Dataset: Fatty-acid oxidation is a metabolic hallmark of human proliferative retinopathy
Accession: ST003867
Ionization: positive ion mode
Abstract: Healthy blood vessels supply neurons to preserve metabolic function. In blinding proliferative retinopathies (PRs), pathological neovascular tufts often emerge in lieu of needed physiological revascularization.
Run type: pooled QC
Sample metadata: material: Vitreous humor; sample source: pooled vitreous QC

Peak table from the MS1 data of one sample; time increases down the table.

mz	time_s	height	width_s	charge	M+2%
146.118	474	4.2e5	4	1	-
304.212	474	1.6e5	5	1	-
102.091	474	1.3e5	25	-	-
214.095	474	9.4e4	23	-	-
86.909	475	1.9e5	5	-	-
180.904	475	1.1e5	15	-	-
162.149	475	9.8e4	4	-	-
84.911	475	5.1e5	5	-	-
166.123	476	1.0e5	4	-	-
242.926	477	4.7e5	9	1	7
241.204	477	1.1e5	4	2	-
132.066	477	5.4e5	5	1	-
142.948	477	9.5e4	13	-	-
135.977	478	1.7e5	4	-	-
100.076	478	5.9e5	44	-	-
151.951	478	2.5e5	4	-	-
120.003	478	2.2e5	5	-	-
110.060	478	1.6e5	5	-	-
76.039	478	1.6e5	4	-	-
255.978	478	1.4e5	4	-	-
271.952	478	1.0e5	5	-	-
164.921	478	9.0e4	13	-	-
149.023	479	7.5e5	21	-	-
608.313	479	1.4e5	5	1	-
208.973	479	6.6e5	4	1	13
622.292	479	1.9e5	5	1	-
175.083	479	1.2e5	4	-	-
213.039	479	1.1e5	4	-	-
90.091	480	9.5e5	4	1	-
144.982	480	8.7e5	27	1	-
138.055	480	4.9e5	4	1	-
116.107	480	4.6e5	4	1	-
313.000	480	8.7e4	4	-	-
226.952	480	5.0e5	8	-	-
90.977	480	2.1e5	15	-	-
158.964	480	1.9e5	8	-	-
164.930	480	1.3e5	9	-	-
130.050	481	1.3e6	2	-	-
147.076	481	1.3e6	2	-	-
133.061	481	9.5e5	6	1	-
244.155	481	7.4e5	4	1	-
118.065	481	6.8e5	18	-	-
192.999	481	5.8e5	5	1	-
177.025	481	4.8e5	4	-	-
87.055	481	1.8e5	7	-	-
155.082	481	1.1e5	4	-	-
217.107	481	6.4e5	13	-	-
146.081	481	5.5e5	4	-	-
413.063	481	1.0e5	2	-	-
222.988	482	1.6e6	10	-	-
141.000	482	8.2e5	42	-	-
427.079	482	5.4e5	2	-	-
148.080	482	4.7e5	2	-	-
443.053	482	3.0e5	2	-	-
327.015	482	2.0e5	3	-	-
361.050	482	1.8e5	3	-	-
342.989	482	1.3e5	3	-	-
259.028	482	1.0e5	3	-	-
611.104	482	8.9e4	2	-	-
151.048	482	1.5e6	2	-	-
114.091	482	1.2e6	15	1	-
513.127	482	5.3e5	3	-	-
529.101	482	2.9e5	2	-	-
345.076	482	2.3e5	3	-	-
681.178	482	2.0e5	2	-	-
595.130	482	1.7e5	2	-	-
697.152	482	1.5e5	4	-	-
134.117	483	1.4e6	2	1	-
131.118	483	1.2e6	4	-	-
391.039	483	4.9e5	7	1	-
559.091	483	6.3e5	7	1	17
169.054	483	2.6e5	4	-	-
224.986	483	1.7e5	8	-	-
200.128	483	1.4e5	3	-	-
529.148	483	1.3e5	8	-	-
711.168	484	9.5e5	7	1	-
360.095	484	3.4e5	8	-	-
727.142	484	2.9e5	6	-	-
155.043	484	1.9e5	8	-	-
619.155	484	1.1e5	7	-	-
170.055	485	4.4e5	4	-	-
337.110	485	3.2e5	5	1	-
166.086	485	2.8e5	15	-	-
209.012	485	2.8e5	7	-	-
231.145	485	2.1e5	3	-	-
443.117	485	1.0e5	6	-	-
315.128	485	9.2e4	3	-	-
168.006	485	6.8e5	4	-	-
171.076	485	6.1e5	5	1	-
148.073	485	6.0e5	5	-	-
696.198	485	3.2e5	8	1	-
310.999	485	1.9e5	8	-	-
537.098	485	1.7e5	4	-	-
147.279	485	1.3e5	4	-	-
689.177	485	1.3e5	6	-	-
214.084	485	1.1e5	10	-	-
242.022	485	1.1e5	6	-	-
331.093	485	9.9e4	5	-	-
102.074	485	9.3e4	3	-	-
703.682	485	9.1e4	6	-	-
